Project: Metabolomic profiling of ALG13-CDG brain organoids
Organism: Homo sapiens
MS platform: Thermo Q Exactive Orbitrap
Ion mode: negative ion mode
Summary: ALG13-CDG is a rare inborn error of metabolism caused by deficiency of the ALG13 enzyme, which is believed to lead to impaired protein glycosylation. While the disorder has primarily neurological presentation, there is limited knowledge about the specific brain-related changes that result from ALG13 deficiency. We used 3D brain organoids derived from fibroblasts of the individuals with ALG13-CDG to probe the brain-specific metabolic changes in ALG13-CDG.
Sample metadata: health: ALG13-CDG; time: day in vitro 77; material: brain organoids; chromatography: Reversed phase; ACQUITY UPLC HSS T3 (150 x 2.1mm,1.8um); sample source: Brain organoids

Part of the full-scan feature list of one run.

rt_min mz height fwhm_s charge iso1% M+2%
11.13 87.009 6.3e7 6 - - -
11.16 115.921 2.7e7 3 - - -
11.19 116.929 2.8e7 6 - - -
11.19 103.040 2.0e7 3 - - -
11.22 87.009 5.4e7 2 - - -
11.23 141.017 2.8e7 3 - - -
11.24 87.009 6.0e7 6 - - -
11.25 116.929 2.9e7 2 - - -
11.27 116.929 2.7e7 2 - - -
11.27 96.970 2.1e7 3 - - -
11.32 103.040 1.9e7 4 - - -
11.33 115.921 3.1e7 3 - - -
11.33 141.017 2.9e7 3 - - -
11.35 87.009 5.1e7 10 - - -
11.39 141.017 2.8e7 2 - - -
11.41 115.921 2.6e7 3 - - -
11.45 141.017 2.8e7 5 - - -
11.49 87.009 3.9e7 2 - - -
11.49 144.030 3.1e7 3 1 7 1
11.50 144.030 3.7e7 9 1 5 1
11.50 176.057 1.8e7 10 1 6 1
11.54 87.009 3.8e7 8 - - -
11.57 115.921 3.0e7 12 - - -
11.57 116.929 2.4e7 3 - - -
11.64 141.017 2.9e7 8 - - -
11.66 87.009 3.2e7 2 - - -
11.70 116.929 2.8e7 5 - - -
11.73 87.045 2.0e7 4 - - -
11.75 87.009 2.4e7 3 - - -
11.76 87.045 2.0e7 2 - - -
11.80 87.045 2.2e7 2 - - -
11.81 115.921 3.2e7 6 - - -
11.81 117.056 1.9e7 2 - - -
11.86 87.045 2.5e7 5 - - -
11.86 101.025 1.8e7 6 - - -
11.88 117.056 2.8e7 9 1 5 -
11.89 116.929 2.3e7 10 - - -
11.93 87.009 2.2e7 3 - - -
11.94 115.921 2.5e7 2 - - -
11.96 101.025 1.9e7 5 - - -
11.97 87.009 2.1e7 29 - - -
11.99 87.045 3.7e7 5 - - -
12.00 218.103 5.9e8 11 1 10 1
12.01 437.214 6.7e7 9 1 20 2
12.03 87.045 4.4e7 6 - - -
12.05 101.025 2.4e7 6 - - -
12.06 141.017 2.2e7 10 - - -
12.06 129.056 1.9e7 3 - - -
12.07 87.045 4.5e7 3 - - -
12.11 129.056 2.0e7 6 1 7 -
12.17 101.025 2.4e7 5 - - -
12.17 115.921 2.4e7 3 - - -
12.19 87.045 5.4e7 7 - - -
12.19 115.921 3.0e7 9 - - -
12.19 116.929 2.2e7 11 - - -
12.21 87.045 5.5e7 2 - - -
12.21 116.929 1.9e7 3 - - -
12.24 116.929 2.2e7 9 - - -
12.29 261.038 1.9e7 13 1 7 -
12.30 87.045 7.0e7 5 - - -
12.36 101.025 3.3e7 13 - - -
12.41 87.045 8.3e7 7 - - -
12.44 101.025 3.1e7 3 1 5 1
12.45 87.045 9.6e7 5 - - -
12.46 101.025 3.2e7 4 1 5 1
12.46 115.921 2.9e7 3 - - -
12.50 115.921 2.7e7 3 - - -
12.52 87.045 1.0e8 6 - - -
12.53 115.921 2.6e7 3 - - -
12.54 87.045 1.1e8 2 - - -
12.57 87.045 1.1e8 4 - - -
12.57 115.921 2.6e7 2 - - -
12.59 141.017 2.3e7 3 - - -
12.60 101.025 2.8e7 9 - - -
12.65 115.921 2.9e7 5 - - -
12.65 116.929 2.1e7 9 - - -
12.66 87.045 1.1e8 3 - - -
12.71 87.045 1.1e8 2 - - -
12.71 115.921 2.6e7 4 - - -
12.73 115.921 2.7e7 6 - - -
12.74 87.045 1.2e8 2 - - -
12.78 87.045 1.1e8 2 - - -
12.80 87.045 1.3e8 2 1 0 -
12.84 116.929 1.8e7 5 - - -
12.89 141.017 2.3e7 5 - - -
12.90 115.921 2.5e7 3 - - -
12.91 87.045 1.5e8 7 - - -
12.91 141.017 2.7e7 6 - - -
12.91 116.929 2.0e7 4 - - -
13.00 87.045 1.5e8 6 - - -
13.02 87.045 1.5e8 3 - - -
13.04 87.045 1.5e8 6 1 5 -
13.06 87.045 1.5e8 2 1 5 1
13.10 115.921 2.5e7 2 - - -
13.12 87.045 1.5e8 2 - - -
13.13 87.045 1.4e8 3 - - -
13.13 115.921 2.8e7 16 - - -
13.14 117.056 2.1e7 8 1 5 1
13.14 116.929 2.0e7 16 - - -
13.18 87.045 1.5e8 9 - - -
13.22 117.019 5.6e7 2 - - -
13.25 117.019 1.0e8 2 - - -
13.26 117.019 1.3e8 3 1 7 -
13.27 117.019 1.6e8 2 1 6 -
13.29 117.019 2.5e8 6 1 4 -
13.30 87.045 1.2e8 5 - - -
13.32 112.986 5.8e7 3 - - -
13.33 112.986 7.2e7 3 - - -
13.36 117.019 1.8e8 2 - - -
13.37 112.986 9.0e7 3 1 2 -
13.40 141.017 1.9e7 2 - - -
13.43 117.019 1.7e8 5 - - -
13.45 87.045 9.5e7 14 - - -
13.61 133.014 2.0e7 4 - - -
13.63 115.921 2.2e7 2 - - -
13.64 87.045 6.4e7 9 - - -
13.67 133.014 3.1e7 4 - - -
13.71 133.014 5.1e7 3 - - -
13.72 141.017 2.5e7 14 - - -
13.72 116.929 1.9e7 3 - - -
13.74 115.921 2.3e7 3 - - -
13.75 133.014 7.9e7 3 - - -
13.78 161.046 1.9e7 3 - - -
13.79 133.014 1.5e8 2 1 7 -
13.80 87.045 5.4e7 7 - - -
13.80 115.040 2.3e7 4 - - -
13.82 161.046 8.0e7 3 - - -
13.82 133.014 2.8e8 4 1 4 -
13.82 141.017 2.0e7 5 - - -
13.86 133.014 3.4e8 5 1 4 -
13.86 161.046 1.5e8 5 - - -
13.86 147.030 7.8e7 3 - - -
13.89 133.014 3.2e8 3 1 5 1
13.90 115.040 4.2e7 2 - - -
13.90 115.004 2.2e7 14 1 4 -
13.91 133.014 3.6e8 5 - - -
13.93 147.030 9.9e7 4 1 5 1
13.97 174.041 1.0e8 3 1 9 -
13.98 147.030 9.6e7 8 - - -
14.02 174.041 3.8e8 2 1 8 1
14.03 115.040 5.6e7 3 - - -
14.04 133.014 1.8e8 8 - - -
14.06 115.040 6.7e7 3 - - -
14.07 174.041 6.2e8 3 1 7 1
14.07 130.051 2.4e7 5 1 6 1
14.11 87.045 4.2e7 5 - - -
14.12 175.044 3.4e7 5 - - -
14.13 606.075 4.3e7 13 1 19 4
14.14 87.045 4.2e7 3 - - -
14.15 188.056 1.0e8 5 1 8 1
14.17 115.040 7.0e7 2 - - -
14.17 87.045 3.5e7 2 - - -
14.19 174.041 4.6e8 5 1 7 -
14.21 145.014 2.6e7 3 - - -
14.23 115.040 7.8e7 16 1 5 -
14.23 87.045 3.9e7 9 - - -
14.27 145.014 6.0e7 4 - - -
14.29 115.921 2.0e7 3 - - -
14.31 145.014 8.5e7 3 - - -
14.32 133.014 4.5e7 3 - - -
14.32 101.025 2.0e7 3 1 4 -
14.32 115.921 2.0e7 5 - - -
14.34 145.014 9.5e7 5 - - -
14.34 101.025 2.0e7 5 1 4 -
14.35 145.014 9.1e7 2 - - -
14.39 145.014 9.3e7 2 1 6 -
14.42 87.045 3.1e7 5 - - -
14.42 141.017 1.9e7 3 - - -
14.45 168.981 2.4e7 13 - - -
14.49 87.045 3.1e7 10 - - -
14.49 115.921 2.3e7 13 - - -
14.49 141.017 2.1e7 16 - - -
14.56 145.014 3.1e7 3 - - -
14.61 115.921 2.4e7 19 - - -
14.64 194.013 4.5e7 13 1 6 4
14.66 96.960 2.1e7 2 - - -
14.69 96.960 6.6e7 4 - - -
14.73 96.960 8.4e7 2 - - -
14.73 87.045 2.7e7 12 - - -
14.77 96.960 9.8e7 6 - - -
14.85 96.960 7.1e7 8 - - -
14.90 184.986 2.4e7 6 - - -
14.91 202.109 4.4e7 24 1 11 -
14.91 87.045 2.4e7 3 - - -
14.94 87.045 2.4e7 2 - - -
14.97 184.986 2.5e7 5 1 4 1
14.97 141.017 1.8e7 5 - - -
14.98 87.045 2.4e7 3 - - -
15.01 87.045 2.3e7 6 - - -
15.08 115.921 1.9e7 3 - - -
15.08 141.017 1.9e7 2 - - -
15.10 87.045 2.3e7 3 - - -
15.12 87.045 2.2e7 3 - - -
15.16 87.045 2.3e7 4 - - -
15.20 87.045 2.1e7 3 - - -
15.27 115.921 2.5e7 3 - - -
15.27 141.017 2.5e7 2 - - -
15.32 141.017 2.4e7 6 - - -
15.34 115.921 2.4e7 3 - - -
15.34 87.045 2.2e7 8 - - -
15.37 87.045 2.0e7 3 - - -
15.39 115.921 2.2e7 2 - - -
15.49 87.045 2.1e7 8 - - -
15.51 87.045 2.0e7 4 - - -
15.52 145.087 1.9e7 11 1 8 1
15.58 115.921 2.2e7 3 - - -
15.59 87.045 1.9e7 3 - - -
15.61 115.921 2.6e7 9 - - -
15.68 141.017 2.0e7 9 - - -
15.69 115.921 2.3e7 2 - - -
15.70 87.045 2.0e7 6 - - -
15.72 115.921 2.5e7 3 - - -
15.75 87.045 2.1e7 7 - - -
15.77 115.921 2.4e7 3 - - -
15.79 87.045 1.9e7 3 - - -
15.87 87.045 2.1e7 10 - - -
15.90 115.921 2.5e7 10 - - -
15.93 121.030 2.4e7 3 - - -
15.97 121.030 4.8e7 3 - - -
15.97 115.921 2.3e7 2 - - -
16.00 87.045 1.9e7 2 - - -
16.01 121.030 7.8e7 2 - - -
16.06 121.030 1.2e8 2 1 0 -
16.07 191.020 6.4e7 27 1 7 -
16.08 115.921 2.2e7 3 - - -
16.09 121.030 1.2e8 10 1 0 -
16.09 87.045 1.9e7 3 - - -
16.11 115.921 2.4e7 3 - - -
16.13 87.045 1.9e7 2 - - -
16.15 87.045 1.9e7 5 - - -
16.23 115.921 2.8e7 4 - - -
16.23 87.045 2.0e7 3 - - -
16.25 115.921 2.7e7 11 - - -
16.26 121.030 5.6e7 6 - - -
16.26 87.045 1.9e7 3 - - -
16.33 115.921 2.2e7 2 - - -
16.37 115.921 1.8e7 3 - - -
16.41 115.921 2.1e7 5 - - -
16.45 115.921 2.0e7 2 - - -
16.76 115.921 2.2e7 3 - - -
16.79 87.045 1.8e7 4 - - -
16.85 159.103 3.9e7 4 - - -
16.85 115.921 2.4e7 8 - - -
16.90 115.921 2.2e7 2 - - -
16.93 115.921 2.6e7 3 - - -
16.93 87.045 1.9e7 5 - - -
16.96 115.921 2.3e7 2 - - -
16.96 87.045 1.9e7 4 - - -
16.98 87.045 1.9e7 4 - - -
16.99 159.103 5.0e7 11 1 0 -
17.02 87.045 1.8e7 3 - - -
17.07 87.045 1.9e7 3 - - -
17.12 87.045 1.9e7 11 - - -
17.16 115.921 2.5e7 7 - - -
17.26 115.921 2.5e7 5 - - -
17.28 87.045 1.8e7 5 - - -
17.34 129.056 5.3e7 2 1 0 -
17.37 129.056 5.2e7 11 1 0 1
17.37 87.045 1.8e7 5 - - -
17.46 115.921 2.7e7 15 - - -
17.72 303.083 3.6e7 18 1 12 1
17.74 115.921 2.9e7 13 - - -
17.86 129.056 2.1e7 5 - - -
17.86 167.035 1.9e7 3 - - -
17.91 115.921 2.7e7 9 - - -
17.91 167.035 2.3e7 7 1 10 1
17.97 129.056 4.5e7 5 - - -
17.98 115.921 2.7e7 4 - - -
18.02 129.056 5.1e7 4 1 0 1
18.02 115.921 2.6e7 3 - - -
18.05 115.921 2.6e7 5 - - -
18.06 129.056 5.2e7 7 1 7 1
18.08 129.056 5.0e7 2 - - -
18.19 115.921 2.8e7 9 - - -
18.28 115.921 2.6e7 5 - - -
18.38 115.921 2.5e7 2 - - -
18.42 115.921 3.1e7 6 - - -
18.50 115.921 2.3e7 2 - - -
18.52 115.921 2.7e7 4 - - -
18.57 115.921 2.7e7 4 - - -
18.59 115.921 2.5e7 2 - - -
18.69 171.066 2.3e7 19 1 9 -
18.94 115.921 2.7e7 2 - - -
18.99 115.921 3.1e7 4 - - -
19.01 87.045 1.9e7 10 - - -
19.02 115.921 3.1e7 2 - - -
19.04 115.921 3.1e7 3 - - -
19.07 115.921 3.8e7 2 - - -
19.13 141.017 4.1e7 7 - - -
19.14 87.045 1.9e7 3 - - -
19.15 141.017 4.2e7 6 - - -
19.18 115.921 3.3e7 4 - - -
19.22 116.929 2.3e7 5 - - -
19.23 320.062 1.4e8 20 1 13 2
19.23 302.051 2.2e7 20 1 12 1
19.26 115.921 3.8e7 6 - - -
19.27 87.045 2.0e7 16 - - -
19.30 115.921 4.0e7 2 - - -
19.30 130.944 1.9e7 9 - - -
19.33 115.921 4.4e7 7 - - -
19.34 141.017 4.9e7 15 1 4 1
19.38 116.929 2.6e7 7 - - -
19.38 130.944 1.9e7 10 - - -
19.45 115.921 4.0e7 2 - - -
19.45 87.045 1.9e7 3 - - -
19.47 116.929 2.6e7 6 - - -
19.49 115.921 3.9e7 4 - - -
19.54 130.944 1.9e7 13 - - -
19.58 87.045 1.8e7 3 - - -
19.60 115.921 4.2e7 5 - - -
19.62 141.017 4.3e7 13 - - -
19.63 115.921 4.1e7 2 - - -
19.69 87.045 1.9e7 2 - - -
19.73 130.944 2.0e7 13 - - -
19.73 87.045 1.9e7 3 - - -
19.75 115.921 4.1e7 10 - - -
19.75 116.929 2.5e7 10 - - -
19.81 141.017 3.8e7 17 - - -
19.81 116.929 2.4e7 2 - - -
19.86 87.045 1.9e7 2 - - -
19.87 116.929 2.2e7 7 - - -
19.88 187.098 2.0e7 9 1 10 1
19.91 87.045 2.0e7 3 - - -
19.96 115.921 3.5e7 3 - - -
19.96 116.929 2.0e7 3 - - -
20.01 116.929 2.1e7 3 - - -
20.01 87.045 1.9e7 3 - - -
20.08 115.921 3.2e7 3 - - -
20.10 115.921 4.0e7 4 - - -
20.11 116.929 2.2e7 9 - - -
20.15 115.921 3.4e7 2 - - -
20.19 141.017 3.3e7 3 - - -
20.19 135.045 2.0e7 4 - - -
20.20 116.929 2.2e7 9 - - -
20.20 130.944 1.9e7 21 - - -
20.24 135.045 2.2e7 10 1 9 -
20.28 115.921 3.6e7 2 - - -
20.30 87.045 2.1e7 3 - - -
20.33 115.921 4.2e7 6 - - -
20.33 141.017 3.6e7 16 - - -
20.33 141.092 2.7e7 33 1 9 -
20.33 116.929 2.1e7 9 - - -
20.37 87.045 2.1e7 3 - - -
20.49 115.921 3.6e7 3 - - -
20.51 141.017 3.4e7 11 - - -
20.54 115.921 3.3e7 2 - - -
20.55 87.045 2.2e7 15 - - -
20.56 115.921 3.8e7 6 - - -
20.59 141.092 2.3e7 4 - - -
20.64 87.045 2.2e7 10 - - -
20.66 141.017 3.1e7 14 - - -
20.67 115.921 3.5e7 16 - - -
20.71 159.103 3.9e7 5 - - -
20.75 87.045 2.2e7 3 - - -
20.76 159.103 7.5e7 2 - - -
20.81 159.103 1.3e8 3 1 12 -
20.83 87.045 2.4e7 2 - - -
20.85 87.045 2.3e7 3 - - -
20.86 159.103 1.8e8 3 1 10 1
20.90 87.045 2.6e7 4 - - -
20.93 87.045 2.5e7 3 - - -
20.95 87.045 2.3e7 3 - - -
21.03 87.045 2.3e7 2 - - -
21.03 115.921 2.0e7 2 - - -
21.05 115.921 2.2e7 6 - - -
21.13 87.045 2.2e7 3 - - -
21.13 115.921 1.8e7 4 - - -
21.17 87.045 2.2e7 6 - - -
21.22 87.045 2.1e7 4 - - -
21.24 115.921 1.9e7 3 - - -
21.47 115.921 2.4e7 15 - - -
21.52 115.921 2.5e7 3 - - -
21.53 87.045 2.1e7 6 - - -
21.57 115.921 2.4e7 2 - - -
21.57 159.103 2.1e7 5 - - -
21.57 87.045 2.1e7 6 - - -
21.67 115.921 2.9e7 6 - - -
21.78 159.103 2.5e7 12 - - -
21.79 87.045 2.1e7 4 - - -
21.86 115.921 2.6e7 2 - - -
21.86 87.045 2.1e7 2 - - -
21.88 159.103 2.4e7 5 - - -
21.92 212.129 6.2e7 14 1 12 1
21.92 115.921 3.4e7 5 - - -
21.95 115.921 3.1e7 4 - - -
21.95 87.045 2.0e7 3 - - -
22.02 288.181 3.4e7 17 1 15 1
22.02 156.103 2.4e7 13 1 9 -
22.02 159.103 2.2e7 9 - - -
22.02 87.045 2.2e7 4 - - -
22.05 87.045 2.1e7 4 - - -
22.08 115.921 3.1e7 6 - - -
22.14 159.103 2.1e7 5 - - -
22.17 115.921 2.9e7 3 - - -
22.24 87.045 2.0e7 3 - - -
22.25 115.921 2.7e7 2 - - -
22.32 115.921 3.1e7 9 - - -
22.38 300.254 6.5e7 17 1 18 1
22.38 159.103 2.2e7 19 - - -
22.39 115.921 2.6e7 3 - - -
